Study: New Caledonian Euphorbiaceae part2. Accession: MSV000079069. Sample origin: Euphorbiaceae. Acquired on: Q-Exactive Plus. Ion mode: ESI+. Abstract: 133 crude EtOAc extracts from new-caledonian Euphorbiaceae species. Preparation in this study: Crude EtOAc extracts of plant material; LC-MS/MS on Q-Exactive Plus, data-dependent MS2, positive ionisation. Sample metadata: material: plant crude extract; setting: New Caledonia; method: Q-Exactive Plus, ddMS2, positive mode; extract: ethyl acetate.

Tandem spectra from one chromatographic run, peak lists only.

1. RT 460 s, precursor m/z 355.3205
<moz>308.900 218.868 201.184 161.132 159.117 155.106 149.133 135.117 127.112 123.117 121.101 119.085 113.060 111.117 110.105 109.101 107.086 101.060 97.102 95.086 93.070 85.102 85.065 83.086 81.070 71.086 71.050 69.071 67.055 57.071 57.034 55.055</moz>
<abundance>0.192 0.050 0.037 0.032 0.040 0.399 0.044 0.051 0.039 0.114 0.048 0.051 0.159 0.033 0.039 1.000 0.104 0.061 0.163 0.535 0.030 0.211 0.208 0.256 0.335 0.275 0.139 0.462 0.271 0.624 0.035 0.117</abundance>

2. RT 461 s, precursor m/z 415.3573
<moz>287.237 285.221 269.227 267.211 227.180 215.180 213.164 201.164 199.148 187.148 175.148 173.133 171.117 161.133 159.117 149.132 147.117 145.101 135.117 133.101 127.112 123.117 121.101 119.086 111.117 109.102 107.086 105.070 95.086 93.070 83.086 81.070 70.074 69.071 57.071 55.055</moz>
<abundance>0.046 0.099 0.121 0.051 0.062 0.038 0.036 0.053 0.038 0.051 0.049 0.086 0.037 0.236 0.132 0.082 0.203 0.120 0.071 0.065 0.059 0.053 0.149 0.062 0.211 0.168 0.076 0.039 0.152 0.049 0.044 0.105 0.034 1.000 0.041 0.047</abundance>

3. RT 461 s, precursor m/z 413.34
<moz>272.209 271.205 256.214 227.180 213.165 201.164 187.148 175.149 173.133 171.117 162.136 161.133 159.117 149.133 147.117 145.101 135.117 133.101 127.112 123.117 121.102 119.086 109.101 109.065 107.086 105.070 97.102 97.065 95.086 93.070 83.086 81.070 71.050 69.071 57.071 55.055</moz>
<abundance>0.360 0.221 0.197 0.201 0.252 0.262 0.344 0.286 0.353 0.195 0.223 0.626 0.431 0.302 0.696 0.397 0.414 0.474 0.399 0.246 0.578 0.346 0.827 1.000 0.562 0.256 0.250 0.892 0.629 0.333 0.525 0.608 0.302 0.471 0.216 0.350</abundance>

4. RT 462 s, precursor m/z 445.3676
<moz>427.357 409.347 391.335 287.200 269.190 251.179 247.243 191.107 175.112 173.096 161.096 159.117 157.101 147.117 145.101 137.133 135.117 133.102 123.117 121.101 119.086 111.117 109.101 107.086 105.071 97.102 95.086 93.070 85.102 83.086 81.070 71.086 69.070 67.055 57.071 55.055</moz>
<abundance>0.229 0.325 0.117 0.571 0.211 0.109 0.163 1.000 0.620 0.475 0.162 0.179 0.168 0.190 0.183 0.159 0.261 0.158 0.286 0.245 0.140 0.134 0.590 0.416 0.117 0.213 0.664 0.209 0.220 0.234 0.644 0.333 0.496 0.139 0.344 0.123</abundance>

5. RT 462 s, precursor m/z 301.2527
<moz>301.252 283.242 227.179 216.182 215.179 213.164 203.180 201.163 199.148 187.148 185.133 175.148 173.132 172.124 171.117 161.132 159.117 147.117 145.101 135.117 133.101 131.086 127.112 121.101 119.086 111.117 109.101 107.086 105.070 99.081 95.086 93.070 81.070 79.055 71.050 69.070</moz>
<abundance>0.095 0.232 0.119 0.102 1.000 0.141 0.167 0.126 0.215 0.193 0.101 0.156 0.573 0.115 0.154 0.185 0.273 0.266 0.297 0.360 0.398 0.134 0.463 0.255 0.259 0.086 0.366 0.224 0.185 0.103 0.289 0.221 0.195 0.078 0.285 0.440</abundance>

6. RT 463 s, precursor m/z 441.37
<moz>219.175 215.179 203.179 201.163 191.179 187.148 177.163 175.148 173.132 171.117 163.148 161.133 159.117 149.133 147.117 145.101 137.133 135.117 133.101 131.085 123.117 121.101 119.086 109.101 107.086 105.070 97.101 95.086 93.070 83.086 81.070 71.086 69.070 67.055 57.071 55.055</moz>
<abundance>0.188 0.158 0.167 0.171 0.162 0.173 0.173 0.269 0.363 0.173 0.188 0.400 0.364 0.289 0.519 0.344 0.195 0.529 0.411 0.191 0.342 0.647 0.492 0.765 0.624 0.324 0.278 1.000 0.453 0.401 0.709 0.224 0.576 0.235 0.313 0.237</abundance>

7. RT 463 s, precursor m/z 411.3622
<moz>411.364 273.222 272.209 271.206 255.211 253.195 239.179 213.164 199.148 187.148 185.132 173.133 161.133 159.117 157.102 149.133 147.117 145.101 135.117 133.101 131.086 123.117 121.102 119.086 109.102 107.086 105.070 97.102 95.086 93.070 83.086 81.071 71.086 69.071 57.071 55.055</moz>
<abundance>0.161 0.196 0.115 1.000 0.393 0.304 0.118 0.224 0.150 0.175 0.105 0.287 0.790 0.403 0.136 0.163 0.688 0.272 0.235 0.312 0.130 0.191 0.319 0.145 0.402 0.535 0.139 0.365 0.481 0.182 0.995 0.422 0.130 0.461 0.227 0.358</abundance>

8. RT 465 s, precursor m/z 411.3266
<moz>393.355 271.204 213.163 201.164 199.149 187.149 185.132 173.133 161.132 159.117 157.101 149.132 147.117 145.101 135.117 133.101 127.112 123.117 121.101 119.086 109.101 107.086 107.050 105.070 97.102 95.086 93.070 85.102 83.086 81.070 71.086 71.050 69.071 67.055 57.071 55.055</moz>
<abundance>0.086 0.096 0.067 0.075 0.071 0.064 0.077 0.113 0.174 0.168 0.163 0.079 0.148 0.119 0.134 0.149 1.000 0.097 0.156 0.124 0.242 0.167 0.098 0.076 0.117 0.280 0.124 0.065 0.178 0.622 0.091 0.533 0.200 0.070 0.118 0.091</abundance>

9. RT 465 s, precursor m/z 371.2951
<moz>353.284 335.274 268.263 253.195 241.195 227.180 225.164 213.164 201.163 199.148 187.148 185.133 175.148 173.132 171.117 161.132 159.117 157.101 147.117 145.101 135.117 133.101 131.086 123.117 121.101 119.086 109.102 107.086 105.070 95.086 93.070 85.065 81.070 67.055 64.059 57.071</moz>
<abundance>0.226 0.203 0.135 0.109 0.134 0.303 0.116 0.346 0.135 0.240 0.144 0.146 0.109 0.204 0.169 0.241 0.271 0.143 0.259 0.227 0.153 0.236 0.181 0.123 0.500 0.206 0.340 0.281 0.159 0.344 0.161 1.000 0.280 0.227 0.157 0.140</abundance>

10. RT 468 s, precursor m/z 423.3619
<moz>377.320 321.258 307.242 294.234 283.205 267.211 265.195 227.179 213.164 211.148 185.133 183.117 173.133 171.117 161.132 159.117 157.101 155.143 147.117 145.101 135.117 133.101 127.112 123.117 121.101 109.101 107.086 101.097 97.102 95.086 83.086 81.070 73.065 71.050 69.071 55.055</moz>
<abundance>0.427 0.260 0.290 0.248 0.282 0.516 0.267 0.576 0.300 0.324 0.319 0.333 0.399 0.337 0.337 0.345 0.265 0.596 0.448 0.468 0.318 0.297 0.606 0.387 0.447 1.000 0.393 0.274 0.475 0.718 0.395 0.563 0.469 0.316 0.677 0.267</abundance>

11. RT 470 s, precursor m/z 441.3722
<moz>285.221 227.179 201.164 189.164 187.148 175.148 173.133 163.148 161.132 159.117 155.143 149.132 147.117 145.101 137.133 135.117 133.102 127.112 123.117 121.102 119.086 109.102 107.086 105.070 97.102 95.086 93.070 83.086 81.070 71.086 71.050 69.071 67.055 64.094 57.071 55.055</moz>
<abundance>0.185 0.172 0.182 0.221 0.187 0.260 0.336 0.179 0.372 0.248 0.701 0.287 0.384 0.221 0.226 0.353 0.292 1.000 0.264 0.431 0.343 0.769 0.448 0.224 0.514 0.857 0.295 0.579 0.732 0.298 0.493 0.672 0.239 0.616 0.346 0.355</abundance>

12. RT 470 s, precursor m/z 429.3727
<moz>411.362 311.294 271.206 253.195 185.133 177.127 175.149 173.133 165.091 161.133 159.117 149.132 147.117 145.101 135.117 133.101 123.117 123.081 121.101 119.086 109.102 109.065 107.086 97.102 97.065 95.086 93.070 85.102 83.086 83.050 81.070 71.086 69.071 67.055 57.071 55.055</moz>
<abundance>0.068 0.078 0.107 0.066 0.048 0.061 0.060 0.062 0.076 0.064 0.076 0.080 0.077 0.065 0.088 0.083 0.080 0.115 0.114 0.065 0.148 0.865 0.100 0.107 1.000 0.192 0.061 0.078 0.179 0.077 0.159 0.105 0.241 0.051 0.116 0.068</abundance>

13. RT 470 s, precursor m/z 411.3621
<moz>411.363 393.353 215.180 201.163 191.107 187.149 185.133 175.112 173.133 173.096 161.133 159.117 149.133 147.117 145.101 137.133 135.117 133.102 123.117 121.102 119.086 109.102 109.065 107.086 105.070 97.102 97.065 95.086 93.070 83.086 81.070 71.086 69.071 67.055 57.071 55.055</moz>
<abundance>0.327 0.226 0.199 0.253 0.668 0.326 0.224 0.281 0.290 0.624 0.376 0.431 0.406 0.458 0.360 0.278 0.472 0.368 0.515 0.600 0.342 0.877 0.610 0.536 0.212 0.313 0.520 1.000 0.287 0.441 0.756 0.262 0.812 0.204 0.311 0.283</abundance>

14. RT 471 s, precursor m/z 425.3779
<moz>425.381 286.225 285.221 269.227 267.210 266.204 253.195 227.179 201.164 187.149 185.132 173.133 171.117 161.133 159.117 157.101 149.133 147.117 145.101 135.117 133.101 123.117 121.101 119.086 109.102 107.086 105.070 97.102 95.086 93.070 83.086 81.070 71.086 69.070 57.071 55.055</moz>
<abundance>0.116 0.133 1.000 0.140 0.338 0.193 0.105 0.339 0.158 0.129 0.133 0.301 0.220 0.371 0.242 0.105 0.105 0.528 0.321 0.159 0.218 0.162 0.562 0.153 0.450 0.241 0.107 0.235 0.491 0.192 0.419 0.256 0.172 0.328 0.193 0.211</abundance>

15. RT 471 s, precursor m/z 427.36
<moz>427.356 409.346 286.225 199.148 185.132 175.149 173.132 171.117 163.148 161.133 159.117 149.133 147.117 145.101 137.133 135.117 133.101 123.117 121.101 119.086 109.101 109.065 107.086 105.070 97.102 97.065 95.086 93.070 83.086 81.070 71.086 69.071 67.055 63.913 57.071 55.055</moz>
<abundance>0.322 0.356 0.234 0.173 0.192 0.181 0.271 0.175 0.267 0.336 0.400 0.424 0.565 0.281 0.228 0.401 0.309 0.542 0.586 0.299 0.777 0.180 0.537 0.220 0.433 0.262 1.000 0.283 0.517 0.779 0.171 0.683 0.196 0.356 0.329 0.329</abundance>

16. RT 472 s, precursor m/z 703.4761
<moz>575.355 557.343 488.270 487.266 475.265 463.265 445.254 391.205 349.163 335.215 335.147 317.208 303.156 279.120 263.125 253.104 247.131 211.058 207.099 153.052 139.036 138.028 121.101 89.060 81.070 71.086 60.045</moz>
<abundance>0.096 0.032 0.121 1.000 0.034 0.046 0.040 0.077 0.060 0.055 0.214 0.036 0.083 0.056 0.107 0.055 0.078 0.115 0.170 0.039 0.035 0.074 0.032 0.074 0.044 0.030 0.033</abundance>

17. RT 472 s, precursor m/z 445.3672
<moz>227.179 191.107 185.132 173.132 173.096 171.118 163.148 161.132 159.117 149.133 147.117 145.101 135.117 133.101 131.086 123.117 121.101 121.065 119.086 111.117 109.101 109.065 107.086 105.070 97.102 97.065 95.086 93.070 85.102 83.086 81.070 71.086 69.071 67.055 57.071 55.055</moz>
<abundance>0.181 0.176 0.187 0.200 0.176 0.188 0.245 0.293 0.396 0.319 0.390 0.456 0.435 0.441 0.290 0.295 0.455 0.198 0.271 0.279 0.569 0.170 0.459 0.281 0.362 0.197 1.000 0.520 0.469 0.507 0.926 0.630 0.790 0.244 0.705 0.249</abundance>

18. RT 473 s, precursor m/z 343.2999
<moz>325.289 273.222 269.226 259.205 255.211 241.195 229.195 227.179 217.195 215.180 213.164 203.180 201.164 199.148 187.148 175.148 173.133 163.148 161.133 159.117 149.133 147.117 145.101 135.117 133.101 123.117 121.101 119.086 109.102 107.086 105.070 97.102 95.086 93.070 81.070 69.071</moz>
<abundance>0.638 0.289 0.526 0.261 0.610 0.251 0.328 0.566 0.319 0.318 0.243 0.523 0.451 0.241 0.227 0.290 0.452 0.200 0.678 0.379 0.357 0.893 0.328 0.483 0.589 0.431 1.000 0.377 0.597 0.478 0.279 0.204 0.966 0.356 0.590 0.274</abundance>

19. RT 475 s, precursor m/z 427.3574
<moz>409.347 286.225 285.221 267.208 191.107 175.112 173.132 173.096 171.116 163.148 161.133 159.117 149.133 148.120 147.117 145.101 137.133 135.117 133.101 123.117 121.101 119.086 109.102 109.065 107.086 105.070 97.102 97.065 95.086 93.070 83.086 81.070 71.086 69.071 57.071 55.055</moz>
<abundance>0.265 0.428 0.206 0.220 0.285 0.317 0.430 0.201 0.327 0.226 0.473 0.532 0.353 0.199 0.887 0.426 0.283 0.356 0.425 0.453 0.666 0.361 0.857 0.758 0.838 0.336 0.357 0.846 1.000 0.420 0.599 0.883 0.378 0.667 0.444 0.286</abundance>

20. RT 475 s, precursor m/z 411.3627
<moz>411.364 393.352 187.149 185.133 175.148 175.112 173.133 171.117 161.133 159.117 157.101 149.133 147.117 145.101 143.086 137.132 135.117 133.101 131.086 123.117 121.101 119.086 111.117 109.102 107.086 105.070 97.102 95.086 93.070 85.102 83.086 81.070 71.086 69.071 67.055 57.071</moz>
<abundance>0.232 0.244 0.167 0.188 0.205 0.386 0.240 0.203 0.275 0.472 0.482 0.263 0.440 0.416 0.159 0.157 0.444 0.433 0.271 0.346 0.441 0.339 0.167 0.556 0.454 0.421 0.340 1.000 0.398 0.291 0.342 0.933 0.358 0.640 0.243 0.344</abundance>

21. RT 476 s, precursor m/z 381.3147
<moz>381.314 363.304 267.210 241.195 229.196 227.179 213.164 201.164 199.148 189.164 187.148 185.132 175.148 173.132 171.117 163.148 161.133 159.117 149.133 147.117 145.101 135.117 133.101 123.117 121.101 119.086 111.081 109.101 107.086 105.070 97.102 95.086 93.070 81.070 69.070 67.055</moz>
<abundance>0.283 0.361 0.269 0.253 0.211 0.227 0.256 0.208 0.235 0.225 0.337 0.234 0.360 0.474 0.281 0.250 0.429 0.419 0.438 0.467 0.337 0.482 0.398 0.328 0.569 0.303 0.264 0.680 0.598 0.253 0.350 1.000 0.387 0.672 0.269 0.254</abundance>

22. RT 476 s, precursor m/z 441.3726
<moz>187.148 175.148 173.133 163.148 161.133 159.117 149.133 147.117 145.101 137.132 135.117 133.101 125.096 123.117 121.101 119.086 111.117 111.081 109.101 107.086 105.070 97.102 97.065 95.086 93.070 85.102 83.086 83.050 81.070 71.086 69.071 67.055 63.980 57.071 57.034 55.055</moz>
<abundance>0.107 0.170 0.115 0.192 0.193 0.124 0.218 0.192 0.159 0.100 0.326 0.179 0.099 0.199 0.506 0.128 0.205 0.168 0.709 0.469 0.145 0.831 0.113 0.872 0.362 0.316 0.806 0.125 0.794 0.554 0.979 0.340 0.299 1.000 0.292 0.507</abundance>

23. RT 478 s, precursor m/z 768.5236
<moz>768.519 750.516 612.372 582.360 568.344 555.330 554.331 498.304 422.323 420.308 404.312 391.300 390.298 374.267 330.151 320.257 313.125 312.117 295.115 221.079 204.056 203.053 202.043 201.037 185.042 151.073 133.062 126.029 113.021 112.013 105.031 96.019 95.086 95.011 84.019 83.011</moz>
<abundance>0.073 0.121 0.117 0.058 0.042 0.049 0.232 0.040 0.041 0.044 0.290 0.049 0.496 0.138 0.135 0.236 0.039 0.111 0.102 0.062 0.038 1.000 0.039 0.647 0.349 0.128 0.060 0.043 0.189 0.080 0.055 0.047 0.042 0.126 0.058 0.042</abundance>

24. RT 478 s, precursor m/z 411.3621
<moz>411.362 393.352 253.195 211.148 187.148 175.112 173.133 161.133 159.117 157.101 149.132 147.117 145.101 138.091 137.133 135.117 133.101 131.085 123.117 121.101 119.086 111.117 109.102 107.086 105.070 97.102 95.086 93.070 85.102 83.086 81.070 71.086 69.071 67.055 57.071 55.055</moz>
<abundance>0.273 0.410 0.206 0.199 0.197 0.185 0.300 0.328 0.600 0.355 0.303 0.397 0.328 0.213 0.187 0.425 0.429 0.198 0.365 0.516 0.329 0.186 0.626 0.478 0.332 0.354 1.000 0.346 0.257 0.434 0.854 0.434 0.546 0.274 0.586 0.246</abundance>

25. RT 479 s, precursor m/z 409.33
<moz>271.207 269.224 211.148 191.107 179.107 177.091 175.149 173.133 165.091 163.075 161.132 159.117 151.075 149.133 147.117 145.101 138.092 135.117 133.101 123.117 121.101 119.086 109.102 107.086 105.070 97.102 95.086 93.070 85.102 83.086 81.070 71.086 69.071 67.055 57.071 55.055</moz>
<abundance>0.121 0.112 0.147 0.163 0.117 0.267 0.111 0.170 0.251 0.227 0.268 0.148 0.305 0.122 0.152 0.145 0.101 0.177 0.150 0.195 0.276 0.163 0.425 0.270 0.099 0.231 0.521 0.177 0.415 0.401 0.431 0.717 0.460 0.129 1.000 0.251</abundance>

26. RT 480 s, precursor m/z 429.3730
<moz>411.363 311.294 177.128 175.149 175.111 173.133 165.091 163.112 161.133 159.117 149.133 147.117 145.101 135.117 133.101 123.117 123.081 121.101 119.086 111.117 109.101 109.065 107.086 105.070 97.102 97.065 95.086 93.070 85.102 83.086 81.070 71.086 69.071 67.055 57.071 55.055</moz>
<abundance>0.123 0.623 0.114 0.108 0.162 0.112 0.625 0.169 0.118 0.181 0.130 0.174 0.134 0.190 0.164 0.178 0.123 0.259 0.151 0.133 0.380 0.783 0.265 0.110 0.323 1.000 0.443 0.150 0.169 0.485 0.373 0.311 0.682 0.098 0.358 0.215</abundance>

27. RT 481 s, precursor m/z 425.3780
<moz>425.381 287.237 286.227 285.222 269.227 267.211 227.180 201.164 187.149 175.149 173.133 171.117 163.149 161.133 159.117 149.133 147.117 145.102 135.117 133.102 123.117 121.102 119.086 109.102 107.086 105.070 97.102 95.086 93.071 83.086 81.071 69.071 67.055 63.889 57.071 55.055</moz>
<abundance>0.136 0.141 0.143 0.765 0.354 0.237 0.167 0.165 0.141 0.148 0.356 0.096 0.105 0.812 0.341 0.160 0.866 0.268 0.244 0.268 0.182 0.655 0.194 0.490 0.253 0.157 0.431 0.478 0.190 1.000 0.394 0.473 0.097 0.209 0.234 0.362</abundance>

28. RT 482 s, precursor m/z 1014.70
<moz>1014.700 1013.697</moz>
<abundance>1.000 0.908</abundance>

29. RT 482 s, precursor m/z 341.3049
<moz>341.306 123.117 111.117 109.102 103.076 97.102 95.086 89.060 85.102 83.086 81.070 71.086 69.071 67.055 57.071 57.034 55.055</moz>
<abundance>0.092 0.064 0.043 0.151 0.039 0.131 0.314 0.057 0.447 0.166 0.228 0.756 0.175 0.137 1.000 0.270 0.096</abundance>

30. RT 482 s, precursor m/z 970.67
<moz>970.673 715.354 659.358</moz>
<abundance>1.000 0.008 0.009</abundance>

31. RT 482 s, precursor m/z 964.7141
<moz>133.087 117.092 97.102 89.061 87.045 85.102 83.087 73.066 71.087 69.071</moz>
<abundance>0.231 0.064 0.047 1.000 0.166 0.189 0.034 0.090 0.252 0.041</abundance>

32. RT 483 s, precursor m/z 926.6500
<moz>926.651 925.647</moz>
<abundance>1.000 0.997</abundance>

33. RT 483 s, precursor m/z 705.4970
<moz>599.395 475.268 463.270 445.258 417.265 407.241 403.254 391.248 375.179 362.170 351.179 335.221 334.177 333.169 321.168 319.153 311.149 295.152 293.137 279.158 267.121 247.131 225.075 223.132 211.059 207.101 198.051 184.074 155.032 153.053 151.037 139.037 138.029 95.011 81.071 79.016</moz>
<abundance>0.124 0.651 0.251 0.166 0.150 0.106 0.230 0.126 0.421 0.105 0.388 0.208 0.117 0.219 0.179 0.357 0.134 0.281 0.135 0.115 0.372 0.280 0.164 0.353 1.000 0.104 0.161 0.107 0.140 0.149 0.105 0.398 0.642 0.113 0.160 0.277</abundance>

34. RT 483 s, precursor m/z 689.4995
<moz>689.502 587.398 409.258 354.237 353.232 352.219 351.215 337.276 121.102 95.087 93.071 81.071 69.071 67.055 57.071</moz>
<abundance>1.000 0.063 0.172 0.045 0.503 0.016 0.057 0.043 0.033 0.043 0.029 0.046 0.019 0.044 0.016</abundance>

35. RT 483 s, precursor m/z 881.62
<moz>881.619</moz>
<abundance>1.000</abundance>

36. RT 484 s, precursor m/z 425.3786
<moz>425.378 287.237 286.226 285.222 269.227 267.211 227.181 201.165 199.149 187.149 185.133 175.148 173.133 163.149 161.133 159.117 149.133 147.117 145.102 135.117 133.101 123.117 121.102 119.086 109.102 107.086 105.071 97.102 95.086 93.070 83.086 81.071 69.071 67.055 57.071 55.055</moz>
<abundance>0.141 0.144 0.169 0.746 0.417 0.229 0.161 0.158 0.117 0.117 0.123 0.168 0.340 0.141 0.836 0.358 0.178 0.969 0.309 0.289 0.335 0.166 0.653 0.162 0.492 0.271 0.147 0.425 0.478 0.186 1.000 0.361 0.483 0.123 0.243 0.339</abundance>

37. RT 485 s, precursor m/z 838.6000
<moz>838.597 64.042 64.038</moz>
<abundance>1.000 0.010 0.015</abundance>

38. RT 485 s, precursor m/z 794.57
<moz>794.568 793.565</moz>
<abundance>0.858 1.000</abundance>

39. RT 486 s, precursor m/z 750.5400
<moz>750.543 749.539</moz>
<abundance>0.751 1.000</abundance>

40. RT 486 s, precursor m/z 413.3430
<moz>367.336 276.277 275.273 191.180 177.164 163.148 159.117 149.133 147.117 145.101 137.133 136.120 135.117 133.101 125.133 123.117 121.101 119.086 111.117 111.081 109.102 107.086 105.070 97.102 95.086 93.070 85.102 83.086 82.074 81.070 79.055 71.086 69.071 67.055 57.071 55.055</moz>
<abundance>0.035 0.036 0.299 0.047 0.181 0.368 0.043 0.262 0.041 0.055 0.051 0.057 1.000 0.097 0.031 0.088 0.367 0.033 0.089 0.061 0.248 0.261 0.032 0.153 0.444 0.183 0.279 0.143 0.035 0.767 0.069 0.356 0.208 0.102 0.286 0.042</abundance>
